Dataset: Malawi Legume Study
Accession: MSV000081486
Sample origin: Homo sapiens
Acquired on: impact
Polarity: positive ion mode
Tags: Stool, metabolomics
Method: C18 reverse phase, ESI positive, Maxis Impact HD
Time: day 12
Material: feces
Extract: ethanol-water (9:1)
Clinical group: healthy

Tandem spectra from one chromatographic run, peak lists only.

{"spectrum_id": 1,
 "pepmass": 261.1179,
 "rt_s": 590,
 "peakList": [[90.975, 34], [126.025, 100], [158.969, 36], [174.109, 31], [177.103, 18], [179.100, 32], [188.154, 20], [203.092, 19], [218.124, 22], [258.889, 23]]}

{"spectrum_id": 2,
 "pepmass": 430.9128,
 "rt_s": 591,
 "peakList": [[158.963, 32], [226.950, 100], [258.004, 11], [295.903, 8], [305.143, 10], [427.941, 8], [428.318, 16], [429.139, 8], [429.275, 27], [429.314, 18]]}

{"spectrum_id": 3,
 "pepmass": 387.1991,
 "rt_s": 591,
 "peakList": [[104.010, 9], [168.039, 11], [184.888, 14], [216.922, 7], [287.130, 7], [341.193, 15], [385.259, 30], [385.291, 17], [385.405, 7], [387.197, 100]]}

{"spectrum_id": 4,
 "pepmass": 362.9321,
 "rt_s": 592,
 "peakList": [[80.946, 15], [90.975, 100], [91.979, 17], [158.963, 86], [201.079, 13], [226.951, 90], [285.128, 10], [361.146, 19], [361.210, 12], [361.275, 20]]}

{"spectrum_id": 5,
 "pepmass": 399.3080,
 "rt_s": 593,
 "peakList": [[105.002, 3], [146.002, 3], [148.008, 3], [184.890, 3], [209.986, 3], [230.979, 4], [270.948, 3], [391.096, 3], [397.275, 3], [399.307, 100]]}

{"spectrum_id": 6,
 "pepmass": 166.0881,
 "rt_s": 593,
 "peakList": [[84.045, 5], [124.087, 100], [125.085, 8], [148.088, 14], [149.080, 4]]}

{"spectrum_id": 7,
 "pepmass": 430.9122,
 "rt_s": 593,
 "peakList": [[80.944, 10], [90.977, 32], [124.117, 8], [158.965, 51], [226.951, 100], [298.017, 9], [428.308, 19], [429.280, 40], [429.316, 35], [429.384, 12]]}

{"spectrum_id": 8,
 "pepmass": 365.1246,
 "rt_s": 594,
 "peakList": [[90.977, 75], [125.136, 16], [148.013, 17], [156.994, 15], [158.965, 90], [163.000, 17], [190.966, 24], [226.953, 100], [318.185, 18], [363.181, 33]]}

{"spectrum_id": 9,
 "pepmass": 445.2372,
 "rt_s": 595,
 "peakList": [[101.071, 8], [233.950, 6], [263.960, 9], [315.101, 6], [389.167, 9], [399.235, 18], [399.935, 8], [443.229, 10], [443.331, 84], [445.239, 100]]}

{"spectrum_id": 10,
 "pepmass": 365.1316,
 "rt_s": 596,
 "peakList": [[90.977, 11], [147.016, 1], [158.963, 8], [162.996, 1], [168.118, 1], [171.070, 2], [199.034, 1], [226.952, 11], [363.152, 1], [365.136, 100]]}

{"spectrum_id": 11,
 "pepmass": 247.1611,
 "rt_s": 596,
 "peakList": [[80.945, 5], [123.840, 5], [124.087, 100], [125.091, 11], [148.087, 5], [165.113, 8], [206.133, 5]]}

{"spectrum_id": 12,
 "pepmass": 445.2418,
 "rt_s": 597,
 "peakList": [[121.130, 5], [163.209, 5], [195.972, 7], [263.967, 7], [331.949, 9], [371.160, 7], [379.178, 6], [443.222, 8], [443.331, 70], [445.237, 100]]}

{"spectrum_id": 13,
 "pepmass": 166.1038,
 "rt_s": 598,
 "peakList": [[83.061, 4], [124.086, 100], [125.074, 6], [148.087, 4]]}

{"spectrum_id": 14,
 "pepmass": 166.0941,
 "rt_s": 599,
 "peakList": [[81.043, 4], [124.086, 64], [125.079, 5], [166.097, 100]]}

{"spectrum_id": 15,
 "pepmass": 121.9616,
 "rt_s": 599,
 "peakList": [[83.060, 100]]}

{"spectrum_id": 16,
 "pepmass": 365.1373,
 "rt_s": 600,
 "peakList": [[90.977, 10], [105.034, 3], [133.092, 2], [158.963, 6], [191.066, 2], [226.951, 10], [237.104, 1], [363.209, 2], [363.236, 3], [365.136, 100]]}

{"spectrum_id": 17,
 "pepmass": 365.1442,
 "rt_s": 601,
 "peakList": [[90.976, 100], [158.934, 22], [158.964, 65], [226.951, 70], [230.983, 11], [237.054, 13], [294.020, 13], [299.135, 20], [363.157, 11], [363.193, 14]]}

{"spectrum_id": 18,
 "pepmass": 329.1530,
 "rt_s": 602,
 "peakList": [[84.111, 9], [90.978, 18], [158.960, 18], [163.131, 7], [195.972, 10], [207.104, 7], [207.126, 8], [213.944, 7], [283.156, 7], [329.154, 100]]}

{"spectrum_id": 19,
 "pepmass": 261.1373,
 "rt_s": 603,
 "peakList": [[90.977, 76], [91.981, 16], [126.011, 31], [126.028, 100], [150.011, 18], [204.112, 19], [205.001, 19], [213.983, 25], [259.118, 20], [259.152, 21]]}

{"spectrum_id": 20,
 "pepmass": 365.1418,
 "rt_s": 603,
 "peakList": [[90.976, 76], [158.963, 42], [162.996, 10], [203.053, 10], [226.951, 100], [228.956, 10], [233.995, 10], [236.996, 10], [363.028, 10], [363.215, 13]]}

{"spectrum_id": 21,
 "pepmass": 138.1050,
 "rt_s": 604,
 "peakList": [[97.073, 8], [110.083, 7], [121.077, 9], [123.079, 5], [138.103, 100]]}

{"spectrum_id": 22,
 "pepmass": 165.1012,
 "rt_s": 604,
 "peakList": [[83.059, 7], [107.059, 6], [123.087, 8], [124.039, 6], [124.086, 100], [125.085, 5], [148.086, 7], [150.077, 5]]}

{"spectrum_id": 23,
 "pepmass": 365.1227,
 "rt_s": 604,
 "peakList": [[87.981, 13], [90.975, 60], [91.980, 17], [158.964, 100], [225.161, 19], [226.953, 73], [228.997, 14], [294.141, 17], [363.142, 14], [363.208, 20]]}

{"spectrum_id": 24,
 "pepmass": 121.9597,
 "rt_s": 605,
 "peakList": [[121.641, 5], [121.965, 72], [122.072, 30], [122.096, 100]]}

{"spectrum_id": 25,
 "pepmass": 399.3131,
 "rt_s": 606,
 "peakList": [[90.976, 88], [123.042, 49], [147.016, 51], [226.951, 100], [233.023, 59], [237.116, 54], [396.982, 47], [397.181, 82], [397.255, 51], [397.311, 85]]}

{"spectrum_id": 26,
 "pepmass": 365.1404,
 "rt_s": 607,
 "peakList": [[90.975, 15], [137.058, 2], [158.964, 13], [226.951, 15], [233.033, 2], [295.115, 2], [305.095, 2], [363.174, 3], [363.221, 3], [365.136, 100]]}

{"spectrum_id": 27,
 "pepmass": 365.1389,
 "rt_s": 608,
 "peakList": [[90.977, 10], [158.963, 8], [170.015, 1], [197.085, 1], [226.951, 13], [227.959, 1], [294.107, 1], [331.272, 1], [363.183, 2], [365.136, 100]]}

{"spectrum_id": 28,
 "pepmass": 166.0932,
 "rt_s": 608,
 "peakList": [[84.043, 4], [107.058, 4], [124.087, 76], [125.072, 7], [148.087, 7], [166.097, 100]]}

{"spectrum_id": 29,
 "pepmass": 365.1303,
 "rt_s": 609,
 "peakList": [[90.976, 100], [122.060, 8], [147.019, 9], [158.962, 53], [226.948, 60], [240.162, 8], [244.108, 9], [299.122, 8], [352.195, 10], [362.972, 8]]}

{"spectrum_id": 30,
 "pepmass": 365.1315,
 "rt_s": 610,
 "peakList": [[90.976, 8], [91.973, 1], [142.950, 1], [158.963, 8], [169.029, 2], [226.950, 12], [244.106, 1], [346.172, 1], [363.224, 2], [365.136, 100]]}

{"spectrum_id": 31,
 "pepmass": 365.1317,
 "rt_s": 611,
 "peakList": [[90.977, 15], [102.092, 2], [158.963, 7], [163.002, 3], [209.071, 2], [226.952, 12], [227.958, 2], [305.097, 2], [363.177, 2], [365.135, 100]]}

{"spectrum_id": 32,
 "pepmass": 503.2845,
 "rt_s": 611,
 "peakList": [[148.005, 5], [150.060, 6], [234.016, 8], [276.937, 9], [298.976, 8], [301.011, 5], [434.969, 5], [435.006, 7], [501.330, 9], [503.285, 100]]}

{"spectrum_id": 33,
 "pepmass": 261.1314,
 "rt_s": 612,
 "peakList": [[90.978, 7], [91.982, 17], [123.096, 10], [123.939, 7], [124.082, 7], [126.026, 8], [136.081, 10], [195.106, 7], [248.160, 10], [261.130, 100]]}

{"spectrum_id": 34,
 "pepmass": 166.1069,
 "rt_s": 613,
 "peakList": [[107.059, 6], [124.086, 100], [125.084, 9]]}

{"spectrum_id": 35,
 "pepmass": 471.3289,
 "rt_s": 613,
 "peakList": [[148.011, 10], [167.022, 5], [190.023, 5], [233.024, 12], [300.948, 5], [337.101, 15], [343.224, 5], [468.235, 6], [469.234, 7], [471.329, 100]]}

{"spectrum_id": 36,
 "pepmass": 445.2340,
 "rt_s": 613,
 "peakList": [[149.033, 5], [226.951, 9], [263.957, 10], [341.194, 6], [399.221, 13], [399.943, 6], [443.197, 7], [443.302, 11], [443.335, 39], [445.239, 100]]}

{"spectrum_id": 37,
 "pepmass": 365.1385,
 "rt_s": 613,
 "peakList": [[90.976, 8], [108.983, 1], [158.964, 12], [226.951, 10], [230.983, 1], [235.134, 1], [243.101, 1], [319.091, 1], [363.259, 1], [365.136, 100]]}

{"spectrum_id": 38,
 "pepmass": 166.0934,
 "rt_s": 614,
 "peakList": [[84.044, 6], [124.087, 100], [125.071, 12], [148.089, 10]]}

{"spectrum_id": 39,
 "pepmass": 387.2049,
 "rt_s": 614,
 "peakList": [[87.979, 40], [168.041, 33], [171.039, 40], [234.080, 26], [255.124, 45], [318.169, 26], [341.195, 37], [385.180, 83], [385.253, 100], [385.299, 26]]}

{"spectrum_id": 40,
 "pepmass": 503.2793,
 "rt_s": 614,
 "peakList": [[135.005, 10], [137.098, 7], [226.946, 7], [233.025, 14], [304.048, 6], [312.358, 8], [424.118, 7], [457.287, 8], [501.332, 8], [503.284, 100]]}

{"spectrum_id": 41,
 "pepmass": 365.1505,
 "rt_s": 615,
 "peakList": [[90.975, 76], [143.027, 12], [158.964, 100], [170.027, 21], [221.123, 13], [226.952, 97], [227.950, 14], [240.965, 12], [295.111, 15], [306.099, 14]]}

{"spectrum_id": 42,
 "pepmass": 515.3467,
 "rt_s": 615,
 "peakList": [[90.974, 75], [184.886, 61], [212.006, 59], [226.948, 61], [239.153, 59], [253.129, 71], [263.981, 84], [401.035, 86], [447.063, 100], [513.400, 84]]}

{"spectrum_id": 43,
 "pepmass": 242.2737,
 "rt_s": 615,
 "peakList": [[90.981, 100], [105.002, 61], [161.129, 86], [179.980, 67], [188.122, 75], [195.971, 81], [200.119, 72], [201.108, 56], [202.127, 92], [224.148, 50]]}

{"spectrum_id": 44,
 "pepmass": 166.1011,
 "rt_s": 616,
 "peakList": [[83.060, 4], [84.042, 5], [124.086, 77], [125.086, 4], [148.084, 7], [166.098, 100]]}

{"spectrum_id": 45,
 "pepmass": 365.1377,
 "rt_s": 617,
 "peakList": [[80.947, 1], [90.977, 8], [118.125, 1], [158.963, 7], [162.994, 2], [226.951, 16], [227.948, 1], [229.011, 1], [363.185, 1], [365.136, 100]]}

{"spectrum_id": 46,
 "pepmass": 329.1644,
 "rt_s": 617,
 "peakList": [[90.976, 100], [119.087, 29], [148.004, 49], [149.057, 34], [158.960, 64], [172.995, 43], [190.910, 39], [207.130, 42], [271.182, 34], [310.310, 39]]}

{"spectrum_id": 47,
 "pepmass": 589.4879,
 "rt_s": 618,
 "peakList": [[123.047, 8], [177.090, 9], [195.969, 9], [253.928, 13], [295.891, 8], [499.961, 14], [587.281, 10], [587.386, 12], [587.437, 14], [587.541, 100]]}

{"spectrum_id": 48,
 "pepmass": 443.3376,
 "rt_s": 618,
 "peakList": [[170.037, 18], [174.944, 14], [183.095, 12], [195.966, 19], [331.189, 15], [333.101, 17], [395.089, 15], [399.251, 23], [441.248, 19], [443.335, 100]]}

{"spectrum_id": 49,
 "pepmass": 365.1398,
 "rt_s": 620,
 "peakList": [[90.976, 44], [158.965, 47], [160.966, 7], [182.087, 7], [193.082, 11], [226.952, 100], [231.082, 7], [251.085, 6], [273.035, 6], [355.123, 6]]}

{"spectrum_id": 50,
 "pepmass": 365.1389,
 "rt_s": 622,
 "peakList": [[83.965, 2], [90.976, 12], [158.964, 5], [162.999, 2], [226.921, 2], [226.953, 11], [241.119, 2], [243.098, 4], [349.183, 2], [365.135, 100]]}

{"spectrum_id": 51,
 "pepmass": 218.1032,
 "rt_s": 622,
 "peakList": [[80.948, 36], [82.946, 29], [90.976, 100], [107.908, 13], [134.071, 11], [171.126, 12], [173.990, 58], [177.096, 12], [200.122, 14], [202.143, 11]]}

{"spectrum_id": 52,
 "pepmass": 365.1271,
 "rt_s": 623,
 "peakList": [[90.978, 68], [95.085, 13], [99.042, 12], [158.962, 73], [159.965, 12], [226.952, 100], [243.097, 17], [249.136, 13], [274.038, 12], [363.188, 39]]}

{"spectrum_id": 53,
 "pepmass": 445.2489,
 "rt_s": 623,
 "peakList": [[158.965, 23], [179.068, 12], [259.040, 13], [260.039, 11], [298.008, 11], [399.236, 23], [399.923, 12], [443.234, 12], [443.301, 36], [443.339, 100]]}

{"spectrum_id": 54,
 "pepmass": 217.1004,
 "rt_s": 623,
 "peakList": [[80.948, 13], [90.976, 15], [148.000, 7], [150.116, 5], [158.067, 6], [176.113, 4], [200.203, 4], [214.256, 4], [215.127, 4], [217.104, 100]]}

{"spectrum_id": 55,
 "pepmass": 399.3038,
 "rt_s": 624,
 "peakList": [[90.976, 4], [123.041, 6], [157.119, 4], [179.063, 4], [226.953, 9], [233.027, 6], [329.152, 4], [397.126, 6], [397.292, 5], [399.308, 100]]}

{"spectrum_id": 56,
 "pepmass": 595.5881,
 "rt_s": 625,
 "peakList": [[158.960, 18], [195.977, 21], [226.955, 26], [235.962, 28], [263.958, 34], [300.955, 13], [368.951, 21], [399.943, 12], [436.932, 14], [504.925, 100]]}

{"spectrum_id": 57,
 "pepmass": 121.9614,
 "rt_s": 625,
 "peakList": [[80.047, 100]]}

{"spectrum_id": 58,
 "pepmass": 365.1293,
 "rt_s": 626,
 "peakList": [[90.977, 66], [158.965, 88], [162.992, 11], [195.968, 11], [226.928, 12], [226.954, 100], [237.788, 10], [243.093, 9], [295.111, 12], [363.215, 26]]}

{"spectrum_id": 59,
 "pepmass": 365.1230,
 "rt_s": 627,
 "peakList": [[80.027, 9], [90.976, 100], [105.031, 10], [158.965, 77], [162.997, 12], [226.951, 91], [296.977, 8], [298.971, 9], [307.147, 8], [363.230, 17]]}

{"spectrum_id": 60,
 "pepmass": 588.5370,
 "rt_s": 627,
 "peakList": [[81.032, 13], [148.012, 19], [213.979, 21], [253.928, 15], [352.897, 16], [366.281, 14], [453.153, 12], [494.897, 23], [586.433, 15], [588.546, 100]]}

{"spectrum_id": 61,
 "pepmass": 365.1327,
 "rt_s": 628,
 "peakList": [[90.976, 11], [158.964, 8], [162.997, 4], [226.951, 8], [275.925, 1], [291.161, 1], [304.165, 1], [363.180, 4], [363.210, 2], [365.137, 100]]}

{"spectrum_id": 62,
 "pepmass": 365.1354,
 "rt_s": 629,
 "peakList": [[90.977, 20], [158.967, 7], [162.999, 2], [163.077, 2], [226.952, 14], [227.956, 3], [230.987, 3], [273.098, 2], [363.253, 2], [365.137, 100]]}

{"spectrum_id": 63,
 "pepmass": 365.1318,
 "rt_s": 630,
 "peakList": [[90.977, 10], [91.983, 2], [158.965, 11], [163.002, 3], [176.975, 2], [184.884, 2], [218.790, 2], [226.951, 8], [231.058, 2], [365.136, 100]]}

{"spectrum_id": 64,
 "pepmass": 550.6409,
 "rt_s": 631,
 "peakList": [[89.060, 60], [117.092, 55], [191.023, 52], [226.947, 64], [255.064, 54], [263.962, 82], [298.343, 100], [299.354, 60], [405.212, 57], [412.985, 57]]}

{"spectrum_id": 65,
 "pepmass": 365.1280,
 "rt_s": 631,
 "peakList": [[90.976, 100], [92.984, 12], [158.965, 98], [159.968, 19], [210.121, 11], [226.949, 78], [243.097, 15], [249.080, 15], [331.318, 11], [363.199, 14]]}
